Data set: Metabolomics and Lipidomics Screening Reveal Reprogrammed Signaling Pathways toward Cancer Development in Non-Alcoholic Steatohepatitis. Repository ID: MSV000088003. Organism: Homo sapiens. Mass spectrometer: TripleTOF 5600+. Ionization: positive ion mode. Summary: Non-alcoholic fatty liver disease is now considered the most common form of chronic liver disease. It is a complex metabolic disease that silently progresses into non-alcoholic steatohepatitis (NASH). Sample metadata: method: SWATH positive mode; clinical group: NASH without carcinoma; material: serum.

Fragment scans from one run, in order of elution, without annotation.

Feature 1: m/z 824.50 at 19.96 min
(184.073 48)
(761.452 12)
(801.539 10)
(803.524 8)
(804.557 41)
(805.553 17)
(806.572 54)
(807.579 36)
(808.587 87)
(809.585 48)
(810.599 70)
(811.607 39)
(812.593 17)
(814.569 9)
(818.527 12)
(820.530 100)
(821.531 57)
(822.534 49)

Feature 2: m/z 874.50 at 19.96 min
(525.260 51)
(603.541 80)
(654.544 48)
(796.527 94)
(797.528 49)
(813.498 49)
(850.569 50)
(853.535 59)
(860.502 100)
(860.613 59)
(862.547 59)
(864.629 85)
(867.511 51)
(868.329 51)
(869.568 79)
(870.558 60)
(872.497 49)
(872.552 94)

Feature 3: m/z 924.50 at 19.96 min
(562.333 40)
(889.539 35)
(901.515 41)
(904.695 25)
(905.502 43)
(906.292 38)
(906.609 29)
(906.673 100)
(907.516 24)
(907.655 53)
(908.672 40)
(909.648 25)
(911.620 33)
(912.573 27)
(913.589 55)
(916.486 52)
(922.016 42)
(922.518 25)

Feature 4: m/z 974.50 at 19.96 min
(547.215 56)
(557.242 56)
(563.242 65)
(951.390 63)
(951.662 58)
(952.582 50)
(952.681 100)
(953.510 50)
(954.578 68)
(957.044 47)
(960.591 68)
(961.625 68)
(965.501 56)
(965.654 53)
(966.687 48)
(969.643 90)
(971.522 90)
(972.145 69)

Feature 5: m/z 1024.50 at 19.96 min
(546.341 47)
(547.223 69)
(562.335 100)
(563.204 54)
(563.337 81)
(564.339 39)
(565.215 52)
(1003.028 59)
(1003.600 36)
(1003.937 36)
(1005.484 36)
(1006.623 60)
(1012.654 32)
(1015.537 52)
(1016.588 64)
(1017.685 46)
(1018.590 40)
(1022.624 32)

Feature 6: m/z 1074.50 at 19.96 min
(562.328 99)
(563.204 46)
(563.326 55)
(796.532 69)
(1051.365 47)
(1051.488 68)
(1055.547 68)
(1055.742 50)
(1056.752 73)
(1059.715 81)
(1060.296 52)
(1062.577 58)
(1062.686 63)
(1066.771 47)
(1067.962 81)
(1068.623 47)
(1069.661 66)
(1071.605 100)

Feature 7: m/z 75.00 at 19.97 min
(51.022 3)
(53.003 14)
(53.039 5)
(55.055 4)
(58.066 3)
(59.051 100)
(60.048 9)
(60.086 2)
(61.029 6)
(61.043 2)
(65.040 3)
(66.044 2)
(69.045 14)
(70.047 3)
(70.065 6)
(71.049 2)
(72.046 4)
(72.080 3)

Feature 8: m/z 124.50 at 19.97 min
(58.064 35)
(59.048 73)
(59.070 26)
(65.036 37)
(72.079 11)
(73.063 24)
(77.037 22)
(78.035 12)
(79.053 11)
(91.052 13)
(93.055 15)
(107.070 12)
(108.078 27)
(114.089 11)
(117.072 11)
(118.086 100)
(121.029 28)
(122.097 11)

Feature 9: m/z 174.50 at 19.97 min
(65.041 12)
(91.055 11)
(93.066 11)
(102.094 14)
(105.071 13)
(121.032 12)
(133.066 13)
(135.046 16)
(135.108 16)
(149.024 63)
(156.083 15)
(157.092 17)
(158.103 17)
(158.156 100)
(159.157 12)
(163.040 16)
(170.097 11)
(171.153 17)

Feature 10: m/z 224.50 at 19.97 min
(67.054 14)
(91.055 13)
(93.070 13)
(107.087 17)
(133.099 15)
(137.095 15)
(145.101 16)
(149.025 100)
(159.066 20)
(163.149 17)
(171.094 16)
(177.055 14)
(177.127 14)
(205.161 57)
(206.166 13)
(207.168 14)
(217.101 24)
(220.185 26)

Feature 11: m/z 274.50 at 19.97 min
(57.070 4)
(60.081 2)
(67.053 1)
(71.085 1)
(74.096 3)
(81.070 1)
(95.084 1)
(121.027 4)
(147.117 1)
(149.023 100)
(150.026 14)
(151.031 1)
(201.044 2)
(205.087 6)
(229.214 1)
(256.297 4)
(257.303 1)
(270.279 2)

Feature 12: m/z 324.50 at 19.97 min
(133.100 22)
(147.081 27)
(169.087 29)
(183.102 19)
(197.927 19)
(211.206 42)
(281.249 45)
(285.242 100)
(286.243 20)
(293.215 24)
(300.355 26)
(301.144 26)
(303.250 31)
(304.299 40)
(307.230 40)
(317.116 22)
(319.279 19)
(321.240 29)

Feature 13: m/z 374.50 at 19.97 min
(149.023 100)
(227.127 65)
(319.265 35)
(321.274 31)
(325.237 30)
(331.261 92)
(333.274 48)
(341.099 34)
(343.245 34)
(349.274 56)
(353.149 34)
(355.269 28)
(358.374 28)
(365.225 41)
(365.266 29)
(366.275 37)
(371.299 68)
(372.305 39)

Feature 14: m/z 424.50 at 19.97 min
(165.091 26)
(271.155 31)
(371.301 40)
(373.302 21)
(387.330 31)
(389.342 100)
(390.346 29)
(391.337 20)
(397.305 23)
(401.313 29)
(403.334 35)
(405.345 29)
(406.272 24)
(407.344 38)
(409.303 31)
(413.346 36)
(415.321 21)
(421.335 21)

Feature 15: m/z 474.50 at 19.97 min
(223.170 31)
(341.017 29)
(391.341 47)
(403.339 33)
(411.328 43)
(413.337 31)
(427.323 43)
(429.339 57)
(431.355 41)
(441.325 36)
(445.336 77)
(446.341 27)
(447.349 49)
(449.361 36)
(461.326 30)
(463.343 100)
(465.357 55)
(467.373 37)

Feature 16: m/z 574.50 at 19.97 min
(184.072 24)
(519.400 36)
(550.384 100)
(551.390 89)
(552.389 30)
(557.367 23)
(559.383 29)
(561.321 21)
(562.322 81)
(563.203 27)
(563.333 46)
(564.326 21)
(565.334 23)
(567.339 59)
(568.353 27)
(569.331 35)
(571.329 33)
(572.359 23)

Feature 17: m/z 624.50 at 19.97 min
(165.092 36)
(184.073 25)
(355.073 72)
(356.070 21)
(357.070 22)
(429.372 27)
(605.361 31)
(607.359 25)
(609.450 21)
(610.187 100)
(611.183 69)
(611.351 55)
(612.181 38)
(613.189 24)
(615.393 44)
(616.177 34)
(617.447 28)
(619.463 38)

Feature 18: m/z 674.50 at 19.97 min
(157.123 14)
(616.179 7)
(639.466 10)
(651.405 9)
(655.381 11)
(656.498 100)
(657.376 9)
(657.500 45)
(658.509 11)
(659.399 8)
(660.429 8)
(661.400 28)
(662.421 14)
(663.415 13)
(664.443 8)
(665.432 14)
(666.470 21)
(667.480 8)

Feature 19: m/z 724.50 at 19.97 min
(184.075 100)
(547.341 13)
(701.390 14)
(701.536 10)
(703.568 16)
(704.440 14)
(704.545 10)
(705.441 10)
(706.526 20)
(707.579 10)
(708.461 12)
(709.452 59)
(710.453 23)
(711.450 15)
(712.437 12)
(716.513 10)
(717.531 12)
(722.512 18)

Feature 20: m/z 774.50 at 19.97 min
(184.072 44)
(185.075 6)
(737.443 4)
(738.445 3)
(753.473 7)
(754.486 5)
(756.555 8)
(757.548 4)
(758.569 100)
(759.571 59)
(760.580 39)
(761.591 15)
(762.590 4)
(766.545 4)
(768.585 3)
(769.587 3)
(770.514 4)
(771.522 3)

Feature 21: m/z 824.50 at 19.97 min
(184.073 51)
(761.445 12)
(803.505 12)
(804.544 40)
(805.551 21)
(806.565 69)
(807.569 42)
(808.578 99)
(809.582 48)
(810.592 81)
(811.598 35)
(812.573 13)
(814.505 9)
(816.594 9)
(818.516 9)
(820.520 100)
(821.524 51)
(822.529 61)

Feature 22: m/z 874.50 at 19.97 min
(603.535 69)
(796.530 57)
(851.576 42)
(853.572 55)
(854.513 65)
(856.500 49)
(856.582 40)
(858.527 45)
(861.496 42)
(863.592 50)
(864.640 46)
(866.541 59)
(869.556 54)
(870.061 71)
(870.532 61)
(871.548 49)
(872.473 60)
(872.548 100)

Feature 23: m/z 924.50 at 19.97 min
(503.325 35)
(692.373 36)
(694.402 34)
(768.321 32)
(796.533 62)
(798.529 48)
(901.541 35)
(905.477 56)
(906.664 100)
(907.663 74)
(908.657 88)
(909.488 43)
(909.676 32)
(910.244 44)
(913.584 35)
(919.513 38)
(921.556 41)
(922.554 36)

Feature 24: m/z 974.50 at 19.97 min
(507.365 37)
(511.284 39)
(519.326 67)
(525.242 33)
(531.242 36)
(547.222 37)
(562.323 65)
(563.219 84)
(678.399 43)
(799.534 33)
(951.489 42)
(952.626 100)
(953.610 75)
(960.194 62)
(960.628 44)
(964.468 40)
(971.618 34)
(972.653 58)

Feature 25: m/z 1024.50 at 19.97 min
(523.355 58)
(525.256 45)
(539.257 59)
(541.291 46)
(546.349 63)
(547.217 84)
(562.326 100)
(563.204 94)
(567.312 70)
(796.525 63)
(1000.594 44)
(1003.540 46)
(1010.588 53)
(1012.647 49)
(1016.570 79)
(1018.683 49)
(1021.590 45)
(1022.699 71)

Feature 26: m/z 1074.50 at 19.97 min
(546.343 45)
(547.236 51)
(562.330 78)
(563.207 44)
(588.361 70)
(820.512 64)
(1055.707 47)
(1057.815 49)
(1059.599 68)
(1059.710 52)
(1061.512 57)
(1062.814 52)
(1063.319 47)
(1064.670 55)
(1066.600 47)
(1068.991 68)
(1069.636 73)
(1072.724 100)

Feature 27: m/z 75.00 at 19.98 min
(50.012 3)
(51.025 1)
(53.003 19)
(53.037 4)
(55.055 1)
(57.032 1)
(58.026 3)
(58.068 2)
(59.050 100)
(60.051 13)
(60.080 3)
(61.028 5)
(61.043 3)
(62.035 2)
(65.042 2)
(69.045 14)
(70.066 7)
(72.044 1)

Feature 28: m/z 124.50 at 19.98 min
(55.055 16)
(58.068 16)
(59.049 75)
(59.073 15)
(65.039 39)
(73.064 20)
(77.038 14)
(81.067 14)
(89.058 18)
(91.054 13)
(93.062 12)
(106.066 11)
(107.072 15)
(108.080 11)
(114.095 14)
(118.086 100)
(121.030 28)
(122.095 25)

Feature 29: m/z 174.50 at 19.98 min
(57.071 13)
(65.039 13)
(107.051 20)
(121.033 15)
(130.068 20)
(131.071 14)
(133.103 13)
(135.046 21)
(135.107 16)
(145.089 14)
(149.024 48)
(152.144 13)
(156.084 19)
(158.100 18)
(158.155 100)
(162.118 15)
(163.045 16)
(163.130 14)

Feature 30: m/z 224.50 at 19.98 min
(105.068 14)
(119.083 14)
(121.029 17)
(121.101 15)
(135.117 14)
(145.101 19)
(149.023 100)
(159.065 19)
(163.148 16)
(165.055 16)
(173.086 13)
(177.054 16)
(205.159 90)
(206.162 26)
(217.103 22)
(219.171 28)
(220.182 36)
(221.173 18)

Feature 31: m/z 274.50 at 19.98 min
(57.069 4)
(71.085 1)
(74.096 2)
(81.070 2)
(95.086 1)
(121.027 3)
(133.099 1)
(149.023 100)
(150.026 10)
(151.024 1)
(197.122 1)
(201.048 1)
(205.086 7)
(206.090 1)
(235.173 1)
(256.300 4)
(263.240 1)
(270.279 3)

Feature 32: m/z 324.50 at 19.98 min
(57.069 16)
(71.085 17)
(147.080 29)
(169.087 28)
(183.105 22)
(197.929 17)
(211.208 45)
(229.219 15)
(281.244 41)
(285.243 100)
(286.247 17)
(300.357 28)
(301.139 27)
(303.253 40)
(304.300 40)
(307.236 34)
(317.115 40)
(321.241 30)

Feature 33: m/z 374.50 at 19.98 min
(149.024 100)
(163.079 28)
(173.134 26)
(185.084 26)
(199.927 25)
(227.129 83)
(307.262 43)
(319.262 34)
(325.275 25)
(331.262 93)
(332.262 35)
(333.279 55)
(343.260 49)
(349.277 47)
(365.219 38)
(366.272 30)
(368.316 28)
(371.298 78)

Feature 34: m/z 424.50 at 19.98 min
(165.094 25)
(271.158 31)
(371.297 39)
(373.294 29)
(387.325 44)
(389.342 100)
(390.345 27)
(391.323 39)
(397.295 44)
(403.323 32)
(405.333 52)
(407.333 54)
(411.323 38)
(413.341 54)
(414.323 30)
(415.327 25)
(419.314 57)
(421.335 35)

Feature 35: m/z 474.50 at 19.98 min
(223.169 31)
(281.249 42)
(391.344 36)
(403.340 29)
(411.326 42)
(413.337 47)
(427.323 47)
(429.338 64)
(431.352 42)
(441.319 37)
(445.333 84)
(447.347 60)
(449.365 41)
(461.325 42)
(463.344 100)
(464.345 47)
(465.356 55)
(466.342 34)

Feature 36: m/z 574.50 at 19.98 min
(184.075 29)
(503.259 20)
(519.401 36)
(533.386 21)
(550.390 100)
(551.395 95)
(552.395 34)
(557.373 20)
(559.393 30)
(561.342 24)
(562.329 82)
(563.215 24)
(563.333 62)
(565.346 25)
(567.342 70)
(568.344 24)
(571.355 48)
(572.351 23)

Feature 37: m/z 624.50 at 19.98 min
(165.093 42)
(184.074 36)
(221.085 33)
(355.075 88)
(429.367 36)
(601.393 30)
(605.382 79)
(607.362 31)
(609.428 42)
(610.184 100)
(611.185 74)
(611.359 59)
(612.182 58)
(613.190 32)
(613.355 38)
(616.179 37)
(617.438 44)
(619.479 45)

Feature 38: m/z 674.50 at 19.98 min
(157.123 11)
(429.090 7)
(639.471 9)
(651.444 7)
(655.386 21)
(656.496 100)
(657.498 48)
(658.498 14)
(659.379 11)
(661.386 29)
(662.404 25)
(663.413 18)
(664.437 11)
(665.423 20)
(666.455 28)
(667.467 11)
(670.477 8)
(672.483 8)

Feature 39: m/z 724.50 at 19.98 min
(184.072 100)
(547.331 16)
(701.401 23)
(702.506 11)
(703.474 13)
(703.571 19)
(704.421 19)
(705.479 16)
(706.541 25)
(707.504 14)
(708.483 12)
(709.446 69)
(710.456 28)
(711.444 19)
(714.470 15)
(717.550 21)
(720.559 12)
(721.450 12)

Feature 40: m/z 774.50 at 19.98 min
(184.075 48)
(185.077 5)
(737.453 6)
(753.476 8)
(754.500 4)
(755.498 2)
(756.548 8)
(757.558 3)
(758.227 4)
(758.570 100)
(759.571 53)
(760.584 41)
(761.586 15)
(762.586 3)
(768.579 5)
(769.588 3)
(770.516 5)
(772.578 3)

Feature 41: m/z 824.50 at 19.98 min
(184.073 52)
(761.451 14)
(804.542 46)
(805.555 20)
(806.560 67)
(807.309 12)
(807.566 37)
(808.583 94)
(809.582 50)
(810.601 86)
(811.593 43)
(812.550 11)
(812.627 15)
(814.555 12)
(817.501 11)
(820.526 100)
(821.525 65)
(822.534 42)

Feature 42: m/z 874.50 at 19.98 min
(603.537 41)
(796.526 62)
(797.476 43)
(850.568 43)
(853.479 49)
(853.570 42)
(854.543 82)
(855.566 43)
(856.500 57)
(856.565 43)
(859.591 44)
(860.516 44)
(865.518 45)
(866.557 43)
(870.472 41)
(870.556 42)
(871.544 58)
(872.559 100)

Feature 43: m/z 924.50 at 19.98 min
(562.330 26)
(796.514 29)
(901.018 25)
(901.487 33)
(904.517 25)
(905.572 35)
(906.514 38)
(906.676 100)
(907.660 67)
(908.300 31)
(908.559 38)
(908.649 46)
(909.643 35)
(911.535 38)
(913.534 59)
(915.562 31)
(922.016 40)
(922.682 38)

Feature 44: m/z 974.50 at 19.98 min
(501.297 49)
(503.329 54)
(504.309 45)
(519.301 70)
(525.252 100)
(527.266 52)
(547.222 47)
(562.323 43)
(952.654 85)
(956.181 50)
(957.516 52)
(960.111 40)
(963.600 42)
(964.634 46)
(965.541 52)
(966.573 65)
(968.606 80)
(969.580 61)

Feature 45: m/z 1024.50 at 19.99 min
(547.221 66)
(547.349 50)
(562.324 78)
(563.200 100)
(588.345 36)
(1001.615 43)
(1002.588 41)
(1005.605 51)
(1005.654 38)
(1006.630 36)
(1008.813 50)
(1009.556 36)
(1014.574 47)
(1015.592 34)
(1016.581 43)
(1017.488 54)
(1019.612 44)
(1021.534 72)

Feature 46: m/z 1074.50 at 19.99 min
(562.329 51)
(563.194 52)
(798.526 52)
(1051.576 53)
(1052.834 48)
(1053.047 50)
(1054.845 85)
(1055.584 60)
(1057.673 48)
(1058.756 46)
(1059.648 48)
(1063.570 48)
(1066.938 49)
(1067.560 65)
(1067.660 78)
(1067.944 65)
(1068.984 100)
(1070.818 77)

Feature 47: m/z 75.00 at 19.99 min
(51.022 5)
(53.003 12)
(53.039 7)
(54.000 2)
(54.037 1)
(55.053 4)
(58.027 2)
(58.067 4)
(59.049 100)
(60.049 8)
(60.082 6)
(61.033 6)
(63.998 2)
(65.039 5)
(67.054 2)
(69.044 10)
(70.066 8)
(72.084 5)

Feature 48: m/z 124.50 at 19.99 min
(58.067 63)
(59.050 64)
(59.072 29)
(60.045 13)
(65.039 30)
(72.081 18)
(73.066 25)
(77.039 12)
(78.034 14)
(81.071 11)
(93.058 16)
(103.058 12)
(108.082 12)
(109.008 12)
(114.093 15)
(118.086 100)
(119.090 22)
(121.030 41)

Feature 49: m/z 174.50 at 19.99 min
(65.038 13)
(77.037 13)
(91.053 14)
(102.092 14)
(105.068 13)
(107.048 12)
(121.029 12)
(135.043 23)
(135.105 19)
(143.063 12)
(149.023 56)
(158.095 12)
(158.154 100)
(162.112 13)
(163.038 16)
(169.080 12)
(170.094 11)
(172.100 13)

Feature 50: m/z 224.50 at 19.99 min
(69.068 12)
(91.053 12)
(93.068 15)
(121.028 17)
(129.069 11)
(149.022 100)
(159.065 19)
(205.158 80)
(206.162 13)
(207.034 12)
(207.171 14)
(209.093 13)
(214.085 12)
(214.238 13)
(217.106 18)
(219.175 13)
(220.179 31)
(222.115 15)

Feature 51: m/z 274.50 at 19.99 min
(57.069 4)
(60.081 1)
(71.085 1)
(74.095 3)
(81.070 1)
(119.086 1)
(121.029 3)
(147.119 1)
(149.024 100)
(150.027 14)
(197.122 1)
(201.049 2)
(205.086 7)
(206.091 1)
(256.299 4)
(257.305 1)
(270.283 2)

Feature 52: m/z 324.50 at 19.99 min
(147.081 20)
(169.087 31)
(183.105 16)
(197.928 30)
(211.206 33)
(281.248 30)
(285.244 100)
(286.252 24)
(299.262 14)
(300.354 23)
(301.140 23)
(303.256 32)
(304.303 48)
(307.241 17)
(313.247 18)
(317.118 29)
(319.265 19)
(321.244 26)

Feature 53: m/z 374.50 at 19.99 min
(149.023 87)
(163.076 21)
(199.926 34)
(227.129 55)
(263.238 22)
(307.254 25)
(313.255 20)
(319.264 30)
(331.265 100)
(341.104 21)
(343.261 41)
(349.275 41)
(355.265 21)
(363.320 22)
(365.227 29)
(367.260 21)
(370.302 20)
(371.300 68)

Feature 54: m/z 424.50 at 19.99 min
(133.099 28)
(185.119 34)
(221.150 39)
(271.157 31)
(371.293 100)
(387.329 34)
(389.343 62)
(397.300 34)
(403.327 35)
(405.338 32)
(406.265 28)
(407.313 29)
(409.306 28)
(411.325 31)
(413.332 36)
(415.315 32)
(419.306 53)
(421.334 30)

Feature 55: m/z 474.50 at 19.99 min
(281.248 39)
(391.341 45)
(403.335 35)
(411.326 46)
(413.338 35)
(427.321 45)
(429.337 59)
(431.348 40)
(441.320 41)
(445.334 79)
(447.348 64)
(449.360 51)
(459.323 50)
(463.345 100)
(464.347 36)
(465.356 63)
(466.341 40)
(467.363 51)

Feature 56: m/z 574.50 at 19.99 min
(184.073 28)
(519.403 35)
(525.248 22)
(533.382 22)
(535.401 23)
(550.386 100)
(550.629 22)
(551.394 92)
(552.394 28)
(557.264 22)
(557.369 23)
(559.395 23)
(561.308 27)
(562.327 76)
(563.332 56)
(565.345 27)
(567.351 71)
(571.348 36)

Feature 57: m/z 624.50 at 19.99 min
(165.091 45)
(184.076 25)
(355.070 67)
(356.078 26)
(429.371 43)
(545.352 48)
(603.404 35)
(604.423 30)
(605.404 48)
(610.185 100)
(611.188 54)
(611.361 58)
(612.183 44)
(613.193 22)
(616.180 42)
(617.436 35)
(619.489 37)
(621.396 40)

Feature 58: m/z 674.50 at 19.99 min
(157.121 11)
(639.462 9)
(651.428 10)
(655.371 16)
(656.488 100)
(657.388 10)
(657.490 41)
(658.494 14)
(659.392 9)
(661.385 38)
(662.383 11)
(662.438 9)
(663.425 21)
(664.422 11)
(665.418 35)
(666.460 30)
(667.461 14)
(672.467 9)

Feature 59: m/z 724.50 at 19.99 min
(184.073 100)
(547.329 10)
(701.408 11)
(703.435 9)
(704.247 9)
(704.421 21)
(705.537 9)
(706.542 22)
(707.445 10)
(708.491 14)
(709.451 74)
(710.447 35)
(711.444 9)
(715.457 12)
(716.516 10)
(717.531 14)
(719.549 10)
(722.504 15)

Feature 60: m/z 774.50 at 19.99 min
(184.073 44)
(185.076 5)
(737.451 6)
(739.462 2)
(752.486 2)
(753.472 6)
(756.540 8)
(757.546 2)
(758.569 100)
(759.572 55)
(760.581 36)
(761.583 16)
(762.587 4)
(767.502 3)
(768.589 6)
(770.502 9)
(771.513 2)
(772.577 3)

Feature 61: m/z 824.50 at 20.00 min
(184.074 57)
(761.460 12)
(762.448 9)
(803.531 13)
(804.550 43)
(805.553 18)
(806.564 64)
(807.563 38)
(808.580 100)
(809.593 52)
(810.595 97)
(811.598 45)
(812.596 19)
(813.579 14)
(817.538 11)
(820.526 91)
(821.534 59)
(822.539 48)

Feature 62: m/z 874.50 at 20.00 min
(796.533 73)
(797.528 71)
(850.556 60)
(851.499 69)
(853.513 86)
(855.512 58)
(856.549 84)
(857.578 69)
(858.590 73)
(859.559 69)
(860.601 69)
(861.571 61)
(865.524 85)
(866.529 65)
(867.504 57)
(869.594 100)
(870.497 76)
(871.484 61)

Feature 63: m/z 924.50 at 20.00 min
(525.278 43)
(547.210 36)
(796.543 38)
(901.503 52)
(902.507 35)
(902.952 35)
(904.555 38)
(906.258 38)
(906.613 34)
(906.686 100)
(907.240 74)
(907.629 34)
(907.683 43)
(909.608 52)
(910.281 75)
(914.581 43)
(921.569 38)
(922.011 44)

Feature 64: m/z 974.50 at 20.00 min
(503.306 67)
(519.293 68)
(525.237 62)
(562.326 56)
(563.224 69)
(953.605 100)
(953.683 64)
(955.469 51)
(957.527 53)
(960.610 53)
(961.587 80)
(966.529 54)
(966.677 51)
(967.565 61)
(968.717 54)
(969.678 63)
(972.659 59)
(972.765 59)

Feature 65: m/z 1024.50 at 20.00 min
(541.289 60)
(547.240 57)
(562.339 58)
(563.209 89)
(573.372 45)
(796.507 44)
(1000.597 42)
(1001.586 47)
(1003.566 42)
(1005.596 44)
(1007.643 45)
(1009.655 53)
(1010.696 59)
(1012.591 56)
(1013.585 100)
(1014.558 60)
(1017.613 51)
(1021.575 42)

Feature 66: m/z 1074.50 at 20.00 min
(298.350 50)
(562.336 53)
(1050.613 69)
(1052.616 75)
(1053.607 65)
(1054.529 75)
(1055.665 69)
(1056.617 89)
(1057.581 62)
(1058.627 75)
(1065.639 65)
(1066.709 59)
(1068.643 100)
(1068.863 64)
(1069.611 81)
(1070.625 68)
(1071.822 43)
(1072.513 54)

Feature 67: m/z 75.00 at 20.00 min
(51.024 3)
(53.002 9)
(53.039 6)
(55.053 2)
(56.050 2)
(57.034 4)
(58.035 2)
(58.877 4)
(59.050 100)
(60.043 6)
(60.082 4)
(61.030 11)
(65.041 5)
(67.054 6)
(69.045 10)
(70.066 3)
(72.082 4)
(73.063 8)

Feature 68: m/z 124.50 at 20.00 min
(58.065 32)
(59.049 71)
(59.072 20)
(65.037 42)
(73.066 17)
(77.038 14)
(79.053 18)
(91.053 13)
(93.033 12)
(93.059 12)
(100.076 12)
(106.063 11)
(107.068 11)
(108.082 21)
(118.086 100)
(120.078 12)
(121.027 31)
(122.093 20)

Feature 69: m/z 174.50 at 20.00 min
(65.038 9)
(73.064 10)
(93.067 9)
(102.091 12)
(117.060 10)
(121.027 11)
(132.088 9)
(133.063 13)
(135.044 13)
(149.023 62)
(156.080 11)
(158.098 17)
(158.153 100)
(162.113 14)
(163.041 14)
(163.124 10)
(170.104 10)
(172.104 20)

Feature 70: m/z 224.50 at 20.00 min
(93.070 15)
(121.028 16)
(129.069 16)
(133.102 14)
(141.003 17)
(145.101 13)
(149.025 100)
(159.067 24)
(177.129 21)
(179.134 14)
(205.160 83)
(206.161 20)
(207.172 13)
(214.091 21)
(217.111 15)
(219.174 22)
(220.184 33)
(222.115 13)

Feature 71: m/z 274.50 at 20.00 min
(57.069 4)
(60.079 1)
(71.085 1)
(74.095 3)
(95.084 1)
(107.086 1)
(121.027 4)
(133.098 1)
(135.115 1)
(149.023 100)
(150.026 15)
(159.122 1)
(201.046 1)
(205.085 6)
(206.089 1)
(256.303 4)
(257.308 1)
(270.284 2)

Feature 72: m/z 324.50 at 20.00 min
(57.070 17)
(95.086 18)
(147.081 18)
(169.085 19)
(183.103 16)
(197.927 53)
(211.206 39)
(281.245 25)
(285.240 100)
(286.242 18)
(300.352 18)
(301.145 16)
(303.249 18)
(304.301 18)
(307.241 17)
(309.242 15)
(317.119 23)
(321.239 21)

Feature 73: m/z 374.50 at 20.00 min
(149.023 100)
(163.076 22)
(167.033 20)
(199.923 51)
(227.126 28)
(319.263 25)
(331.264 79)
(335.268 29)
(343.259 34)
(349.272 54)
(351.934 29)
(353.934 20)
(357.280 32)
(361.220 47)
(363.305 24)
(365.272 22)
(371.295 54)
(372.299 25)

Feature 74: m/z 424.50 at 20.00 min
(165.088 31)
(271.153 24)
(371.296 46)
(373.280 34)
(375.317 37)
(387.321 55)
(389.338 100)
(390.342 28)
(397.295 40)
(401.327 32)
(405.335 44)
(406.270 25)
(407.316 54)
(411.323 26)
(413.335 43)
(414.333 26)
(419.319 32)
(421.318 24)
